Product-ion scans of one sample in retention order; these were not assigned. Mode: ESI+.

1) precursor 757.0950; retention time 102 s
(136.0731,217), (249.1564,35), (644.0101,1000), (645.0248,104)

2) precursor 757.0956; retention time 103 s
(136.0733,166), (137.0785,32), (140.0699,22), (602.0264,31), (644.0095,1000), (645.0156,130)

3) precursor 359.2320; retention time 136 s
(83.0885,11), (191.1535,19), (202.1053,41), (209.1644,23), (211.1100,19), (237.1434,142), (246.1489,788), (247.1119,16), (247.1507,29), (248.1442,22), (249.1000,10), (249.1571,1000), (250.1617,72), (265.1229,157), (266.1233,18), (283.1324,116), (284.1361,23), (301.1444,81), (302.1510,10), (311.1274,22), (312.1339,10), (329.1377,16)

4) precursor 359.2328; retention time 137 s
(139.0875,13), (187.0995,11), (191.1514,13), (202.1061,54), (209.1650,24), (210.1668,12), (211.1101,33), (228.1416,15), (237.1429,165), (238.1485,12), (246.1481,932), (247.1123,20), (247.1497,52), (248.1480,19), (249.1570,1000), (250.1607,85), (255.1609,13), (265.1234,227), (266.1231,28), (269.1156,21), (283.1334,189), (284.1377,24), (301.0999,14), (301.1436,99), (302.1455,24), (311.1279,69), (312.1339,18), (329.1333,51)

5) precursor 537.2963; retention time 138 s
(249.1579,62), (265.1219,170), (266.1227,16), (283.1336,153), (301.1437,140), (311.1288,1000), (312.1303,155), (313.1350,22), (329.1385,488), (330.1373,30), (331.1496,18), (491.2903,132), (492.2950,43), (537.2946,19)

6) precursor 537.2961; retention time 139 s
(249.1578,134), (265.1219,147), (283.1356,119), (301.1416,74), (311.1266,1000), (312.1305,87), (313.1278,55), (329.1372,375), (330.1468,82), (491.2885,93), (492.2904,42)

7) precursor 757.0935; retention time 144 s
(136.0749,197), (140.0674,41), (644.0121,1000), (645.0161,155)

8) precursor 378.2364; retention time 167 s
(270.4714,23), (360.2282,40), (378.2366,1000)

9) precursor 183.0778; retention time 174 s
(82.9810,33), (84.9583,29), (97.9697,58), (98.9754,92), (100.9913,588), (101.9942,29), (104.0312,37), (104.9835,31), (112.9907,34), (113.0359,83), (115.0075,35), (117.0380,149), (119.0019,253), (122.0427,30), (124.9920,116), (126.0433,79), (137.0136,40), (138.1273,80), (139.0516,459), (143.0018,167), (145.0172,1000), (148.0557,43), (159.0366,44), (161.0651,249), (162.0660,51), (163.0277,480), (181.0396,98), (183.0748,30)

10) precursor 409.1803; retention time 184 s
(145.0146,20), (189.0433,40), (207.0575,20), (215.0593,14), (233.0682,52), (251.0795,49), (259.0841,15), (277.0938,20), (311.1276,15), (321.1265,21), (365.1476,20), (407.1888,118), (409.1834,1000)

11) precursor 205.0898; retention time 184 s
(82.9817,29), (95.0244,38), (98.9744,43), (100.9912,605), (104.0304,48), (113.0364,54), (115.0064,48), (117.0392,127), (119.0013,167), (124.9907,76), (126.0428,191), (137.0132,41), (139.0516,358), (143.0024,80), (145.0172,1000), (146.0203,34), (148.0560,70), (152.0591,33), (159.0326,27), (161.0646,453), (163.0278,544), (171.0314,46), (181.0373,85), (183.0771,187), (187.0272,54), (189.0429,694), (190.0465,59), (205.0898,26)

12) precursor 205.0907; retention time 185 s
(82.9801,53), (95.0246,68), (98.9762,72), (100.9912,708), (104.0312,40), (115.0060,37), (117.0390,166), (119.0012,158), (124.9907,41), (126.0443,220), (130.0477,49), (139.0511,496), (140.0531,38), (143.0006,100), (145.0169,1000), (148.0544,43), (149.0097,38), (161.0146,34), (161.0643,327), (163.0270,565), (164.0329,36), (171.0344,45), (181.0387,94), (183.0778,247), (187.0298,39), (189.0428,674), (203.0544,49), (205.0925,43)

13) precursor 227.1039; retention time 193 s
(100.9911,547), (104.0301,36), (113.0348,46), (114.0915,50), (117.0377,99), (119.0009,173), (124.9911,75), (126.0436,125), (135.0504,38), (139.0514,279), (142.9997,62), (145.0173,1000), (146.0194,38), (148.0562,107), (152.0591,63), (154.1211,32), (161.0649,429), (163.0265,614), (181.0374,63), (183.0774,290), (187.0291,91), (189.0429,837), (190.0477,66), (205.0912,231), (207.0542,329), (208.0564,39), (225.0682,40), (227.1029,88)

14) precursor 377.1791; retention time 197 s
(319.1734,34), (377.1785,1000)

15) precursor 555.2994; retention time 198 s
(227.1039,24), (249.1164,235), (365.1553,10), (481.2498,10), (497.2197,14), (555.2985,1000)

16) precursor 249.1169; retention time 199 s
(100.9911,360), (115.0059,55), (119.0017,89), (126.0435,64), (139.0513,307), (143.0010,80), (145.0169,903), (148.0543,46), (152.0598,63), (161.0650,553), (163.0268,480), (164.0267,40), (174.0716,76), (181.0365,68), (183.0764,310), (187.0281,69), (189.0431,1000), (190.0469,38), (196.0862,134), (205.0381,47), (205.0910,234), (207.0540,521), (225.0657,47), (227.1035,375), (231.0553,44), (233.0687,883), (234.0727,66), (249.1173,243)

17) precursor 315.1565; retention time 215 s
(89.0611,54), (100.9901,65), (111.0424,56), (139.0499,131), (145.0172,522), (152.0584,55), (161.0657,234), (163.0275,317), (174.0725,236), (181.0385,67), (183.0782,94), (189.0438,661), (196.0855,241), (205.0897,161), (207.0547,308), (218.0982,154), (225.0641,40), (227.1021,101), (233.0709,1000), (234.0754,57), (240.1100,85), (251.0799,271), (259.0844,65), (271.1282,132), (277.0968,562), (293.1431,362), (303.1078,68), (315.1569,844)

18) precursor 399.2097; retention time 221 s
(115.9633,114), (233.0710,191), (330.1671,117), (361.1768,161), (374.1909,156), (396.2066,125), (396.7000,198), (397.1927,144), (399.2079,1000)

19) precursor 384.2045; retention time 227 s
(89.0599,82), (113.0367,14), (133.0854,67), (161.0636,15), (177.1122,40), (189.0473,20), (199.0940,21), (233.0696,35), (234.0751,18), (249.1129,16), (277.0976,56), (321.1270,21), (359.6832,48), (366.1541,14), (381.1933,34), (381.6956,97), (382.1978,43), (384.2030,1000)

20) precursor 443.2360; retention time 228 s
(89.0604,104), (133.0864,36), (174.0727,36), (189.0419,43), (233.0677,75), (261.1311,31), (277.0977,26), (289.0960,25), (305.1575,43), (317.1611,24), (361.1864,27), (393.2083,82), (405.2148,38), (418.2127,26), (437.2362,62), (440.2251,338), (440.7281,244), (441.2270,97), (443.2355,1000)

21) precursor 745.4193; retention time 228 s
(743.4022,15), (745.4188,1000)

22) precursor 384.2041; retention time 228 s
(133.0849,162), (145.0149,138), (384.2044,1000)

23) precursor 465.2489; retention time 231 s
(89.0603,52), (133.0854,43), (134.0881,18), (144.0742,17), (189.0423,23), (207.0525,25), (233.0687,23), (277.0958,23), (305.1511,31), (349.1842,28), (361.1826,28), (393.2114,65), (405.2098,30), (437.2409,29), (440.2335,52), (440.7343,17), (449.2353,49), (462.2378,158), (462.7421,126), (463.2509,34), (465.2482,1000)

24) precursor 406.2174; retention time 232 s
(89.0583,95), (133.0857,81), (189.0411,90), (233.0664,95), (277.0959,74), (403.2048,84), (403.7111,112), (406.2184,1000)

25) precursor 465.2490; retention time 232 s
(80.0529,23), (87.0434,25), (89.0588,245), (133.0856,315), (134.0895,35), (145.0878,107), (177.1120,74), (462.2432,52), (463.3252,1000), (465.2495,133)

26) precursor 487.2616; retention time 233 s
(89.0607,60), (133.0861,24), (145.0144,16), (161.0642,16), (174.0716,16), (196.0844,17), (233.0709,15), (261.1354,15), (265.0841,25), (277.0999,16), (287.1462,20), (303.1046,14), (305.1587,18), (349.1870,18), (361.1795,24), (393.2128,33), (405.2102,18), (437.2362,28), (440.2274,14), (449.2353,29), (462.2397,29), (462.7418,18), (463.2459,20), (481.2639,33), (484.2518,217), (484.7513,131), (485.2566,79), (487.2607,1000)

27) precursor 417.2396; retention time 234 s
(89.0598,1000), (102.0670,69), (133.0873,707), (144.0760,145), (177.1131,338), (217.1002,137), (287.1445,65), (321.6646,69), (359.2256,66), (369.2003,331), (369.7052,108), (378.2079,466), (378.7101,139), (379.2087,89), (387.2134,125), (387.7132,109), (396.6936,74)

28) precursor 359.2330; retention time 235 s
(96.0808,71), (166.1622,32), (189.1153,39), (209.1625,52), (216.1185,27), (224.1531,26), (228.1344,36), (237.1443,231), (243.1514,35), (246.1490,63), (283.1295,36), (285.1825,60), (293.1949,64), (293.6870,393), (294.1856,123), (294.6754,25), (301.1454,26), (315.1836,33), (318.7110,24), (322.2616,32), (332.2184,56), (332.7144,28), (341.2254,50), (341.7238,54), (350.2264,249), (350.7310,98), (359.2317,1000)

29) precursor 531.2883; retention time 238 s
(89.0606,26), (133.0849,15), (145.0181,8), (177.1095,14), (187.0975,8), (217.1044,10), (231.1202,11), (233.0663,15), (277.0957,19), (305.1592,9), (321.1504,7), (349.1813,24), (361.1829,8), (393.2144,26), (405.1980,9), (437.2288,6), (449.2379,7), (481.2648,22), (482.2653,9), (483.2741,7), (493.2699,10), (506.2600,11), (506.7677,20), (525.2870,15), (528.2812,105), (528.7794,46), (529.2823,48), (531.2881,1000)

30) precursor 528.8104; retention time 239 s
(89.0606,447), (133.0859,1000), (187.0968,477), (212.8706,218), (365.1426,251), (393.2085,531), (437.2368,327), (449.2388,305), (506.2727,259), (525.2888,360), (527.2766,232)

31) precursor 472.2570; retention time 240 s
(133.0854,48), (218.1002,22), (469.2534,73), (469.7466,49), (472.2569,1000)

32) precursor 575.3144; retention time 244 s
(133.0848,78), (231.1213,53), (551.2910,60), (572.0347,97), (572.3073,80), (572.8136,86), (573.3101,69), (575.3144,1000)

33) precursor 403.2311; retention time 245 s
(114.0928,86), (233.0707,76), (276.4853,59), (403.2299,1000)

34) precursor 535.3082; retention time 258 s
(532.3053,26), (533.2863,41), (535.3058,1000)

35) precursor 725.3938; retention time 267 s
(723.4002,40), (725.3917,1000)

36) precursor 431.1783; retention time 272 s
(124.9372,135), (185.1150,43), (287.0632,125), (288.0667,15), (425.1619,13), (429.1551,7), (431.1776,1000)

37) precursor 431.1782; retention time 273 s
(124.9375,145), (142.9492,7), (185.1147,49), (287.0631,131), (288.0659,11), (429.1528,8), (431.1780,1000)

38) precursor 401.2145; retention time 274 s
(103.0388,163), (123.0820,62), (298.9717,55), (399.2340,803), (401.2149,1000)

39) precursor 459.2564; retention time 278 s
(114.0897,58), (459.2564,1000)

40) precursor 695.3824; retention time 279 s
(693.3700,46), (695.3827,1000)

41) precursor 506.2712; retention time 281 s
(89.0598,42), (199.1349,59), (215.1288,60), (259.1541,42), (281.0474,104), (299.0560,40), (321.1242,48), (503.2812,1000), (504.2857,431), (506.2655,176)

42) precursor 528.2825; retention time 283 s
(121.0734,44), (133.0875,70), (139.1102,52), (171.1010,36), (211.1326,47), (215.1278,97), (229.1426,1000), (230.1468,158), (231.1491,32), (273.1693,206), (317.1941,98), (361.2209,69), (493.2985,46), (528.2808,254)

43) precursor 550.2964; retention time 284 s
(199.1284,74), (215.1258,116), (216.1351,51), (547.2261,54), (547.3090,1000), (548.3140,642), (550.2959,759)

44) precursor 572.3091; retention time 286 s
(89.0596,56), (125.0981,77), (139.0037,51), (139.1127,82), (177.1091,55), (215.1260,213), (229.1434,1000), (230.1454,84), (259.1549,46), (317.1938,98), (361.2211,79), (537.3330,77), (572.3082,522)

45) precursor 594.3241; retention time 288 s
(133.0867,77), (199.1347,56), (215.1278,182), (591.3331,1000), (592.3420,306), (594.3209,207)

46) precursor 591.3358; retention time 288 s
(89.0574,31), (199.1352,34), (215.1287,120), (591.3365,1000)

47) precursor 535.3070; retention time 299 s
(179.1064,41), (419.2243,45), (533.3251,42), (535.3098,1000)

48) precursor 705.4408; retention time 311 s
(321.2401,50), (602.0308,29), (644.0078,185), (703.3849,42), (703.4293,58), (705.4397,1000)

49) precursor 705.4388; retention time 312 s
(644.0050,213), (703.4241,169), (705.4374,1000)

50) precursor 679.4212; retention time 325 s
(679.4261,1000)

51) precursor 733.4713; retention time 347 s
(323.2570,41), (324.2649,18), (730.4365,20), (731.4360,20), (733.4718,1000)

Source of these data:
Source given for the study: Marine Sediment
Instrument: impact
Study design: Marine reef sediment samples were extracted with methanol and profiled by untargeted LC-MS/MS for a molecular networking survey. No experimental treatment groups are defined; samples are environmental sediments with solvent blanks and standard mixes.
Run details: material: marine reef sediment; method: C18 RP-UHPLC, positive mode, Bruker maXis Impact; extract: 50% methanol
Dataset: SEED Sediment Samples Dec 2018
Repository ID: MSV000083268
